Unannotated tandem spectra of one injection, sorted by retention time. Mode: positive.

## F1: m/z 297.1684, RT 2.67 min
        Mass      rel_int
=========================
     297.168         1000
     211.126          603
      97.046          157
     212.129           94
     183.092           91
     165.117           31
      87.013           30

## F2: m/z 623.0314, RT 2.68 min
        Mass      rel_int
=========================
     623.031         1000
     540.004          793
     477.985          311
     558.015          228
     393.964          170
     455.983          152
     475.990          143
     415.966          108
     413.971           91
     541.006           84

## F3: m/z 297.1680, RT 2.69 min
        Mass      rel_int
=========================
     297.168         1000
     211.126          625
      97.047          218
     183.092          100
     212.129           61
      87.013           59
     165.117           37
     165.080           27
     123.064           26

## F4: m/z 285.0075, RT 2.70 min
        Mass      rel_int
=========================
     108.016         1000
     155.988          925
      92.019          740
     129.990          125
     137.082           90
     156.992           59
     109.020           59
      93.022           57
     283.135           48
     110.030           45

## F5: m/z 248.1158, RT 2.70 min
        Mass      rel_int
=========================
     150.090         1000
     159.066          666
     137.083          618
      67.021          568
     233.146          493
     149.083          394
     146.034          365
      86.065          308
     109.071          268
      79.021          250

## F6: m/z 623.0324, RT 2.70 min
        Mass      rel_int
=========================
     623.032         1000
     540.004          838
     477.985          332
     558.017          257
     455.982          165
     393.963          151
     475.988          136
     415.970          119
     413.969          108
     331.941          100

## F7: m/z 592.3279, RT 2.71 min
        Mass      rel_int
=========================
     292.154         1000
     340.682          742
     389.211          534
     306.991          523
     341.183          441
     213.105          429
     389.712          335
     310.165          302
     244.124          173
     341.683          138

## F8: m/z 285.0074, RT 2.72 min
        Mass      rel_int
=========================
     108.016         1000
     155.988          826
      92.019          765
     129.990          113
     110.032           62
     109.020           59
     137.082           56
     156.991           49
      93.023           48

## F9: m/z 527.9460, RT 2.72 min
        Mass      rel_int
=========================
     293.160         1000
     391.225          964
     488.283          705
     415.175          599
     341.690          597
     292.152          589
     389.209          511
     390.218          488
     182.103          432
     195.093          389

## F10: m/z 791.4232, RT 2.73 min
        Mass      rel_int
=========================
     415.175         1000
     389.211          879
     512.231          707
     340.683          608
     438.747          515
     390.217          485
     437.740          456
     389.711          412
     292.152          358
     609.288          328

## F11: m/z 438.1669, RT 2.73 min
        Mass      rel_int
=========================
     118.041         1000
     145.007          527
     164.051          484
     181.076          308
     275.093          250
     227.085          202
     147.024          148
      96.998          138
     182.060          101
     274.110           97

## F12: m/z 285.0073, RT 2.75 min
        Mass      rel_int
=========================
     108.016         1000
     155.988          837
      92.019          773
     129.991          118
     110.031           61
     137.082           56
     109.020           53
      93.023           49
      65.004           45

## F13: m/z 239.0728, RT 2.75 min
        Mass      rel_int
=========================
     239.073         1000
     102.008          276
     103.027          113
     137.083           87
     148.987           86
     220.113           75
     130.976           68
     177.057           65
     135.064           60
     139.100           57

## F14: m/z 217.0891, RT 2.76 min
        Mass      rel_int
=========================
     155.047         1000
     111.016          560
     173.060          408
      83.017          329
     113.032          208
     127.049          173
     101.030          165
     217.089           68
     156.051           65
      99.014           59

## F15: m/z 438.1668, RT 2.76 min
        Mass      rel_int
=========================
     118.041         1000
     164.052          434
     181.077          277
     275.093          260
     182.061          219
     147.023          168
     227.084          160
     230.068          136
     420.155          123
     229.083          123

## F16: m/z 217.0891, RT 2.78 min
        Mass      rel_int
=========================
     155.047         1000
     111.016          609
      83.017          350
     173.059          295
     113.032          204
     127.049          176
     101.031          174
      99.014          104
     217.088           68

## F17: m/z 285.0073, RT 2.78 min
        Mass      rel_int
=========================
     108.016         1000
     155.988          931
      92.019          703
     129.991          125
     109.019           51
     110.032           47
      65.005           46
     156.991           45

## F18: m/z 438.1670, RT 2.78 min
        Mass      rel_int
=========================
     118.041         1000
     164.052          655
     182.061          529
     181.077          393
     227.085          317
     420.155          260
     147.023          253
     230.068          248
     229.084          177
     275.092          175

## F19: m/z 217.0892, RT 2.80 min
        Mass      rel_int
=========================
     155.047         1000
     111.016          595
     173.059          360
      83.017          327
     101.030          183
     113.032          180
     127.049          132
     137.035           69
     217.090           66
      99.014           56

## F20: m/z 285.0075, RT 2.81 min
        Mass      rel_int
=========================
     108.016         1000
     155.988          946
      92.019          783
     129.991          116
     110.031           60
     156.991           50
     109.019           49
      93.022           42

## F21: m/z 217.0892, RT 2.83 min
        Mass      rel_int
=========================
     155.047         1000
     111.016          683
      83.017          457
     173.059          396
     113.032          197
     101.031          191
     127.049          165
      99.014           83
     217.088           60

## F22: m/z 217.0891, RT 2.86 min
        Mass      rel_int
=========================
     155.047         1000
     111.016          803
      83.017          364
     173.060          351
     113.032          290
     127.005          232
     101.030          232
      99.013          215
     102.026          194
     127.050          178

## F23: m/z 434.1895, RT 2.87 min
        Mass      rel_int
=========================
     161.999         1000
     109.073          843
     145.037          784
     130.024          560
     185.079          487
     159.060          463
     141.049          443
     359.154          427
     288.113          394
     157.045          387

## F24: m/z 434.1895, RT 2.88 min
        Mass      rel_int
=========================
     109.072         1000
     161.999          906
     145.036          656
     130.024          570
     185.079          508
     157.045          426
     159.061          409
     141.048          381
     143.987          370
     184.095          354

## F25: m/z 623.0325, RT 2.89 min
        Mass      rel_int
=========================
     623.032         1000
     540.004          765
     477.985          289
     558.015          238
     475.989          171
     393.961          152
     455.983          126
     413.971          103
     541.008           98
     415.966           84

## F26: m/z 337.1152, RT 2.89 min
        Mass      rel_int
=========================
     147.023         1000
     118.040          945
     136.037          893
     164.052          801
     204.105          407
     241.083          388
     337.118          369
     148.038          350
     116.042          336
     105.041          246

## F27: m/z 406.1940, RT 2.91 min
        Mass      rel_int
=========================
     182.061         1000
     118.041          587
     164.052          489
     388.182          405
      86.065          300
     230.066          289
     132.077          287
     198.095          236
     197.109          217
     174.037          177

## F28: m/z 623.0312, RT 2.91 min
        Mass      rel_int
=========================
     623.032         1000
     540.003          781
     558.015          299
     477.985          282
     475.988          171
     455.983          144
     393.964          144
     413.971          125
     415.965          101
     331.943           76

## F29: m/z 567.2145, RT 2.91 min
        Mass      rel_int
=========================
     164.051         1000
     310.127          962
     182.060          816
     230.068          815
     549.202          790
     118.041          652
     567.215          489
     404.142          465
     133.060          295
     241.066          247

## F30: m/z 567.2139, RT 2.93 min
        Mass      rel_int
=========================
     164.052         1000
     182.060          767
     230.068          738
     310.128          645
     118.041          603
     549.202          515
     404.142          357
     567.212          285
     241.065          279
     347.097          279

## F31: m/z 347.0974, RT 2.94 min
        Mass      rel_int
=========================
     347.097         1000
     139.059          420
     196.076          133
     217.026           89
     329.084           65
     197.082           55
     122.031           47
     147.022           41
     267.115           31
     170.054           28

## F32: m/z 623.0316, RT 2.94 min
        Mass      rel_int
=========================
     623.032         1000
     540.002          777
     477.985          254
     558.014          227
     475.988          176
     393.963          172
     455.983          139
     415.968           92
     331.945           84
     413.973           82

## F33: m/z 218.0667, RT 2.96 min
        Mass      rel_int
=========================
     114.994         1000
      86.995          712
     155.047          288
     111.015          158
     170.053           97
      83.018           95
      71.969           70
     173.057           63
      87.999           62
     127.005           58

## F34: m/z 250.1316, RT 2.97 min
        Mass      rel_int
=========================
     161.077         1000
      69.036          107
      86.995          102
     119.985           73
     162.080           65
      87.991           60
     109.073           42
     186.111           41

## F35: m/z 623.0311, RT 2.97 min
        Mass      rel_int
=========================
     623.032         1000
     540.005          834
     477.985          321
     558.014          214
     475.988          164
     393.962          145
     455.983          143
     415.966           94
     541.007           91
     413.971           85

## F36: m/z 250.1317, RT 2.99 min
        Mass      rel_int
=========================
     161.077         1000
      86.995          174
      69.036          130
     119.984          106
     162.080           94
      87.991           84
     202.116           65
     143.065           63
     101.013           55
     109.072           54

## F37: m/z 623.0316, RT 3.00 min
        Mass      rel_int
=========================
     623.032         1000
     540.003          768
     477.984          289
     558.015          248
     455.983          143
     393.964          133
     475.990          132
     413.971          124
     415.968           90
     541.006           90

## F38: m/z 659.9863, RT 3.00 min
        Mass      rel_int
=========================
     657.364         1000
     658.370          533
     287.127          259
     212.083          135
     230.119          111
      86.064          108
     190.065          108
     292.152          104
     169.116           93
     288.122           86

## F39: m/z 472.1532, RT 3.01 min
        Mass      rel_int
=========================
     408.151         1000
     273.109          453
     409.154          256
     160.056          185
     345.117          134
     364.158          109
     274.113           83
     410.151           73
     363.128           50
     304.075           41

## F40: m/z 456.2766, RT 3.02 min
        Mass      rel_int
=========================
     286.163         1000
     239.072          614
     155.059          464
     143.093          222
      70.031          150
     287.167          140
     189.103          135
     127.059          113
     102.024           78
     185.077           78

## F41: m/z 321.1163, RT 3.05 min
        Mass      rel_int
=========================
     170.074         1000
     130.039          594
     227.101          527
      88.009          198
     171.078          155
     147.024          106
     218.081          105
     209.087           86
     303.104           84
     242.089           79

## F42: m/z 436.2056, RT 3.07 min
        Mass      rel_int
=========================
     161.999         1000
     130.024          541
     161.077          431
     272.118          410
     290.129          302
     143.065          296
     361.170          283
     187.095          280
     159.061          279
     186.111          239

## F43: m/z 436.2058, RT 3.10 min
        Mass      rel_int
=========================
     161.999         1000
     130.024          574
     161.077          501
     159.061          464
     272.117          365
     143.064          302
     115.989          255
     143.987          241
     187.096          231
     361.170          229

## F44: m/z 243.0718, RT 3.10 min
        Mass      rel_int
=========================
     172.065         1000
     198.047          939
     243.072          538
     216.058          455
     170.049          324
     145.052          185
     200.062          141
     130.039           96
     173.067           91
     199.050           91

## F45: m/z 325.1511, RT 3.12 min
        Mass      rel_int
=========================
     263.147         1000
     325.151          552
     211.124          308
      84.997          172
     264.150          164
     127.012          111
     323.135           92
     221.065           91
     309.092           66
      97.046           65

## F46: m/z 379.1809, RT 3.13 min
        Mass      rel_int
=========================
     161.077         1000
     195.093          647
     130.023          207
     146.036          196
     143.063          180
     233.104          166
     215.092          161
      84.013          130
     171.056          129
     188.049          128

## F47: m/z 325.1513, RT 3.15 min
        Mass      rel_int
=========================
     263.148         1000
     211.125          754
     325.150          596
      84.998          229
     127.012          171
     221.064          170
      96.999          165
     264.150          150
     145.021          131
     309.099          126

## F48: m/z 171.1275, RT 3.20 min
        Mass      rel_int
=========================
      72.011         1000
     171.127          222
      83.054          191
      89.040          159

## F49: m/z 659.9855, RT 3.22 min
        Mass      rel_int
=========================
     145.037         1000
     497.262          298
     308.080          275
     301.202          265
     644.320          264
     177.011          263
     179.029          261
     274.088          243
     626.310          222
     515.277          194

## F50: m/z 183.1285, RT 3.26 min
        Mass      rel_int
=========================
      72.047         1000
      95.030          227
     138.077          104
      68.999           72
     123.054           63
      91.022           53
     134.059           49
      83.014           45
      98.957           40

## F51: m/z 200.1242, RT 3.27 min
        Mass      rel_int
=========================
     184.091         1000
     185.099          648
     200.125          574
     157.066          119
     158.072           50
     186.103           45

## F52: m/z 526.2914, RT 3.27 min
        Mass      rel_int
=========================
     216.062         1000
     170.053          694
     102.026          340
     508.281          199
     217.065          127
     407.228          126
     526.289           89
     171.055           81
     172.066           81
     115.004           58

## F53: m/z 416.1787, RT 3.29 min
        Mass      rel_int
=========================
     162.000         1000
     109.073          434
     143.987          379
     115.989          271
      84.013          138
     167.067          122
     133.075          116
     184.095          113
     341.142           95
     163.998           94

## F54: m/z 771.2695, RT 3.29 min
        Mass      rel_int
=========================
     464.177         1000
     465.183          460
     466.188          129
     771.269          119
     642.224          116
     498.164           62
     199.053           46
     404.154           45
     375.092           41

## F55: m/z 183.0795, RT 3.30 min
        Mass      rel_int
=========================
      95.055         1000
      91.024          720
      93.040          550
     119.058          458
      67.020          375
     138.077          362
     109.074          344
      95.030          322
      95.019          306
     137.071          297

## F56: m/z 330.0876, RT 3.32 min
        Mass      rel_int
=========================
     330.087         1000
     257.055          169
     275.067          141
     239.043           98
     130.026           64
     200.055           58
     282.183           46
     115.006           46
     183.095           46
     221.032           45

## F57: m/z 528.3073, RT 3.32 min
        Mass      rel_int
=========================
     216.062         1000
     170.053          665
     102.026          264
     510.295          135
     217.066          120
     409.245           83
     330.087           70
     528.307           60
     508.283           51
     171.057           49

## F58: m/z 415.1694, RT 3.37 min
        Mass      rel_int
=========================
     353.167         1000
     415.170          638
     142.953          249
     335.153          246
     354.169          231
     277.164           96
     397.157           91
     185.077           74
     336.160           66
     355.161           55

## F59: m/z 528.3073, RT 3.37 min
        Mass      rel_int
=========================
     216.062         1000
     170.053          729
     102.026          338
     409.246          270
     510.295          218
     217.065          137
     511.299           79
     410.246           68
     528.308           68
     466.303           65

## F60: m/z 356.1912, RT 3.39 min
        Mass      rel_int
=========================
     255.137         1000
     102.025          434
     310.183          404
     169.045          341
     115.004          177
     256.141          171
     168.036          143
     356.191          123
     267.138           72
     311.185           67

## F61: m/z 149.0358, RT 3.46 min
        Mass      rel_int
=========================
     103.025         1000
      77.006          153
     105.016          121
     131.024          114
     104.029           74
      95.020           63

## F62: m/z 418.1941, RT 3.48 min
        Mass      rel_int
=========================
     162.000         1000
     115.989          347
     143.987          332
     169.082          133
     186.111           78
     163.003           73
      73.972           65
     130.023           64
      84.013           62
     343.160           54

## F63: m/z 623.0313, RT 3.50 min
        Mass      rel_int
=========================
     623.031         1000
     540.003          823
     477.984          266
     558.017          243
     393.964          170
     475.992          156
     455.982          130
     415.967          106
     413.968           99
     331.942           90

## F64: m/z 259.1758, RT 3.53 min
        Mass      rel_int
=========================
     163.125         1000
     107.057          566
      93.039          354
     121.074          349
      81.038          238
     123.090          213
     164.129          212
      95.055          167
     124.973          128
     105.041          123

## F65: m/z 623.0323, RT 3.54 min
        Mass      rel_int
=========================
     623.032         1000
     540.004          674
     477.986          237
     558.016          209
     475.987          151
     393.963          139
     455.982          127
     415.968           86
     413.972           81
     541.007           76

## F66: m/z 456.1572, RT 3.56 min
        Mass      rel_int
=========================
     235.074         1000
     393.122          854
     147.023          572
     362.145          572
     231.060          526
     345.118          470
     456.157          445
     299.109          424
     305.083          385
     292.075          327

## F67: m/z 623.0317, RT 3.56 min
        Mass      rel_int
=========================
     623.032         1000
     540.003          810
     477.984          257
     558.014          246
     455.983          171
     393.964          166
     475.990          162
     415.966          105
     413.968          101
     331.943           80

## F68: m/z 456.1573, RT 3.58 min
        Mass      rel_int
=========================
     235.073         1000
     231.060          725
     393.124          633
     345.117          493
     362.145          458
     305.083          430
     299.110          375
     147.024          318
     456.155          313
     453.311          306

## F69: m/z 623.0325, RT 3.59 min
        Mass      rel_int
=========================
     623.031         1000
     540.003          800
     477.985          296
     558.014          207
     475.988          180
     393.962          154
     455.983          118
     415.967          113
     413.969          107
     279.142           87

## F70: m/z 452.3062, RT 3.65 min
        Mass      rel_int
=========================
     452.305         1000
     156.054          385
     406.298          370
     110.043          344
     450.288           84
     404.276           76
     407.304           72
      95.031           63
     408.310           56
     239.073           41

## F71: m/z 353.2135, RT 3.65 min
        Mass      rel_int
=========================
     353.213         1000
     213.119          280
     198.094          217
     351.201          175
     185.085          162
     105.041          101
     102.025           92
     214.122           90
     211.102           88
     170.053           82

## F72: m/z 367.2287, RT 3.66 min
        Mass      rel_int
=========================
     367.229         1000
     227.137          272
     212.112          201
     365.098           95
     239.139           93
     225.121           83
     213.119           62
     253.153           57
     271.129           50
     272.137           41

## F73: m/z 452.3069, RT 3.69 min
        Mass      rel_int
=========================
     452.306         1000
     110.043          554
     156.054          477
     406.300          305
     407.300           96
     408.314           68
     112.058           62
     239.074           59
      95.030           54
     120.052           41

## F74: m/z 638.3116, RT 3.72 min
        Mass      rel_int
=========================
     179.028         1000
     331.217          469
     638.310          409
     308.080          390
     233.043          327
     161.999          315
     563.277          301
     509.264          181
     191.087          169
     313.205          127

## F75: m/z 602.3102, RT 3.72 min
        Mass      rel_int
=========================
     179.028         1000
     308.079          802
     162.000          503
     233.042          326
     277.203          128
      95.055          104
     245.043          100
     180.030          100
     309.083           93
     109.073           89

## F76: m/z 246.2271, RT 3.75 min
        Mass      rel_int
=========================
     246.227         1000
     228.215          205
     244.190          174
      88.045          120
     106.057           93
      70.031           45
     202.196           40
     172.092           31
     102.062           31
     229.218           27

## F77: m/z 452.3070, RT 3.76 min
        Mass      rel_int
=========================
     452.306         1000
     156.054          405
     406.302          307
     110.043          305
     407.300          156
     408.314           84
     200.066           58
     123.090           51
     112.060           31
      93.015           31

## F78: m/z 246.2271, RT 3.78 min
        Mass      rel_int
=========================
     246.226         1000
     228.216          281
      88.045          182
     139.025          108
     244.189          105
     121.014           95
     134.055           78
     106.057           72
     198.104           65
     114.992           61

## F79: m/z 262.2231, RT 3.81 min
        Mass      rel_int
=========================
     214.198         1000
     262.223          338
      88.045          170
     215.203          120
     118.060          100

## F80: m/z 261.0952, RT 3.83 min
        Mass      rel_int
=========================
     214.198         1000
      88.044          274
     261.098          226
     118.059          132
     244.210           92
     130.975           77
     127.004           71
     125.998           61
     215.202           51
     185.080           46

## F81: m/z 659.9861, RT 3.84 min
        Mass      rel_int
=========================
     640.378         1000
     622.368          460
     578.375          386
     102.025          343
     575.327          324
     641.379          263
     521.318          259
     579.377          224
     623.364          184
     560.361          168

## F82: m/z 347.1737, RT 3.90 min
        Mass      rel_int
=========================
     184.053         1000
     187.102          353
     124.973          297
     331.179          273
     227.137          252
     329.163          235
     347.175          214
      86.066          183
     212.115          182
     299.182          163

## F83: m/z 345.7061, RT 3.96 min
        Mass      rel_int
=========================
     184.053         1000
     104.078          452
     124.974          194
     227.138          179
     212.113          151
     187.103          140
      86.065          131
     166.040           73
     267.172           71
     337.218           63

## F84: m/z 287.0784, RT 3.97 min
        Mass      rel_int
=========================
     167.012         1000
     147.020          354
     287.079          153
     119.022          130
     168.016           76

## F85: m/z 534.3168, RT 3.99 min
        Mass      rel_int
=========================
     184.053         1000
     104.078          203
     516.304          191
     517.307           66
     124.974           65
     185.057           57

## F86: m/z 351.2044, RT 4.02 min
        Mass      rel_int
=========================
     351.204         1000
     333.191          314
     277.253          296
     349.186          245
     333.163          207
     304.262          130
     334.198          125
     278.248          113
     219.154          109
     133.075          106

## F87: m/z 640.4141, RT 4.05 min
        Mass      rel_int
=========================
     596.424         1000
     597.427          446
     598.426          111
     127.006          103
     578.411           51
     184.070           51
     519.339           45

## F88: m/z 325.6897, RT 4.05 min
        Mass      rel_int
=========================
     187.104         1000
     227.137          882
     175.102          792
     212.112          765
      84.997          548
     127.012          400
     255.172          312
     213.117          306
      93.039          255
     226.129          247

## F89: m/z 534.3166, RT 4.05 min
        Mass      rel_int
=========================
     184.053         1000
     104.078          248
     516.306          146
     185.056           64

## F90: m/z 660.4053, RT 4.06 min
        Mass      rel_int
=========================
     575.327         1000
     216.062          633
     559.329          384
     576.330          304
     560.335          146
     588.361          145
     613.423          123
     170.052          117
     102.026           84
     217.065           81

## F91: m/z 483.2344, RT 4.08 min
        Mass      rel_int
=========================
     421.232         1000
     483.234          582
     422.235          263
     142.953          175
     403.221          173
     283.226          118
     345.229          113
     423.231           82
     465.223           48
     299.222           41

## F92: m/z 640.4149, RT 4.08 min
        Mass      rel_int
=========================
     596.424         1000
     597.427          407
     598.427          121
     127.006           89
     640.413           48
     519.336           42
     578.414           42
     184.071           41

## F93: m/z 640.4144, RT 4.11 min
        Mass      rel_int
=========================
     596.425         1000
     597.425          453
     598.439          409
     599.442          187
     127.006          133
     216.063           85
     608.390           77
     640.410           65
     365.095           61
     609.395           55

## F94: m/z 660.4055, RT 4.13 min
        Mass      rel_int
=========================
     216.062         1000
     170.053          202
     102.025          106
     217.065          101
     660.405           97
     642.394           48

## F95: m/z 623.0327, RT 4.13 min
        Mass      rel_int
=========================
     623.031         1000
     540.003          784
     477.985          341
     558.015          265
     475.988          170
     393.963          167
     455.983          141
     413.969          122
     541.006          114
     415.968           94

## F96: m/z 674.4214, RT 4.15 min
        Mass      rel_int
=========================
     185.078         1000
     630.430          235
     230.079          223
     186.083          186
     674.420          177
     631.433          109
     229.071           84
     187.076           43

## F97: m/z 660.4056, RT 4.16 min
        Mass      rel_int
=========================
     216.062         1000
     613.422          558
     170.053          206
     614.429          190
     102.026          148
     660.400          109
     612.418          100
     217.062           84
     657.418           82
     642.390           80

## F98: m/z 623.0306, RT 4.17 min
        Mass      rel_int
=========================
     623.032         1000
     540.004          728
     477.984          266
     558.014          229
     475.989          166
     393.962          146
     455.983          125
     413.971          116
     415.966           86
     351.952           77

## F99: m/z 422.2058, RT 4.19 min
        Mass      rel_int
=========================
     130.024         1000
     177.011          774
      84.013          612
     321.233          505
     156.054          396
     184.052          302
     306.166          216
     110.043          212
     131.023          198
     139.992          154

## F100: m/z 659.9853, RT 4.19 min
        Mass      rel_int
=========================
     216.062         1000
     170.053          144
     217.065           89
     644.409           81
     102.025           67

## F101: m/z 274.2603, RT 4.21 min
        Mass      rel_int
=========================
     274.260         1000
     256.248          179
      88.045          101
     106.058           90
     102.062           40
     230.230           31
     257.252           25
      70.032           23
     212.220           15

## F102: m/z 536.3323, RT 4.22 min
        Mass      rel_int
=========================
     184.052         1000
     518.321          246
     104.078          236
     519.325           71
     185.056           70
     124.973           41
     500.309           41

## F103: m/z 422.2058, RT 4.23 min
        Mass      rel_int
=========================
     130.024         1000
     321.233          454
      84.012          410
     156.053          398
     110.042          152
     306.165          143
     413.689          135
     177.012          125
     230.230          112
     339.175           95

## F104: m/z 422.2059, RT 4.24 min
        Mass      rel_int
=========================
     130.024         1000
     321.232          524
      84.013          512
     156.054          307
     110.043          277
     322.236          194
     177.011          180
     306.163          169
     365.099          115
     413.690          114

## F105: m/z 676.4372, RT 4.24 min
        Mass      rel_int
=========================
     185.078         1000
     632.445          234
     230.079          231
     676.434          197
     186.084          186
     633.447          117
     216.062          116
     229.071           92
     187.075           48
     614.438           41

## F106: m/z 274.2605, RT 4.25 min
        Mass      rel_int
=========================
     274.260         1000
     256.248          155
     106.058           75
      88.045           50
     257.252           42
     102.061           35
     212.218           30
     105.041           27
      70.032           25
      95.057           23

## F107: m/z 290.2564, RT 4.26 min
        Mass      rel_int
=========================
     242.232         1000
     290.256          368
      88.044          229
     243.235          126
     118.059           92
     272.245           70

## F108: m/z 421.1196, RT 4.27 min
        Mass      rel_int
=========================
     421.118         1000
     130.024          120
     321.233           85
     187.102           82
     327.194           73
     227.136           68
     184.054           62
      84.015           58
     102.025           52
     212.112           45

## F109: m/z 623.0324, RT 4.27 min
        Mass      rel_int
=========================
     623.032         1000
     540.004          704
     558.012          234
     477.985          234
     475.990          137
     393.962          137
     455.981          131
     415.966          114
     413.969          111
     541.006           77

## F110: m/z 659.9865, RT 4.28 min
        Mass      rel_int
=========================
     216.063         1000
     658.392          205
     421.120          167
     170.053          145
     263.146          134
     402.318          121
     283.156           87
     218.061           82
     640.377           74
     217.065           65

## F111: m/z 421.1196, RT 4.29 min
        Mass      rel_int
=========================
     421.121         1000
     130.026          476
     212.113          460
      84.012          438
     184.052          436
     227.141          434
     102.026          432
     327.194          432
     170.052          304
     365.096          281

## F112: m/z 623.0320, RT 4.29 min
        Mass      rel_int
=========================
     623.031         1000
     540.003          760
     477.985          291
     558.014          258
     393.963          177
     475.991          170
     455.981          151
     331.944          109
     413.969           99
     415.965           96

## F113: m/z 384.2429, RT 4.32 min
        Mass      rel_int
=========================
     268.248         1000
     286.261          767
     250.238          571
      95.055          185
     251.232          180
     121.075          175
     139.985          158
     287.264          148
     384.245          135
     238.234          116

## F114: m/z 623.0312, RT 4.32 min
        Mass      rel_int
=========================
     623.032         1000
     540.004          847
     477.984          302
     558.015          231
     393.963          184
     475.990          162
     455.983          155
     415.964          115
     413.969          106
     541.005           83

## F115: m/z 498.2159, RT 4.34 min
        Mass      rel_int
=========================
     177.012         1000
     321.231          908
     179.028          768
     130.024          725
     161.999          519
     483.286          409
     308.080          333
     233.044          323
     337.262          304
      84.013          173

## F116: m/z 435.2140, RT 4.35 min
        Mass      rel_int
=========================
     130.024         1000
      84.013          555
     156.053          450
     151.014          189
     426.696          178
     184.053          175
     107.056          156
     343.104          142
     375.197          132
     137.022          126

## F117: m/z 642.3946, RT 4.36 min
        Mass      rel_int
=========================
     216.062         1000
     170.053          181
     409.303          134
     640.378          133
     391.291          131
     102.026          109
     217.065          106
     285.173           84
     267.162           79
     392.297           46

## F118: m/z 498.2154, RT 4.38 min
        Mass      rel_int
=========================
     321.232         1000
     179.028          847
     177.012          678
     130.024          520
     308.079          517
     161.999          449
     233.042          281
     483.284          280
     322.235          225
     481.268          152

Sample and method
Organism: Amanita pachycolea
Mass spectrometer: impact HD
Study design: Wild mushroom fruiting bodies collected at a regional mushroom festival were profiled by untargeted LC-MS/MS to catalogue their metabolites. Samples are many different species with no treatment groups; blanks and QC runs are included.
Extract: methanol
Setting: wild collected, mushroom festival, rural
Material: mushroom fruiting body tissue
Title: Mount Pisgah Mushrooms 2019 Samples
Keywords: Mushrooms, Mount Pisgah
Repository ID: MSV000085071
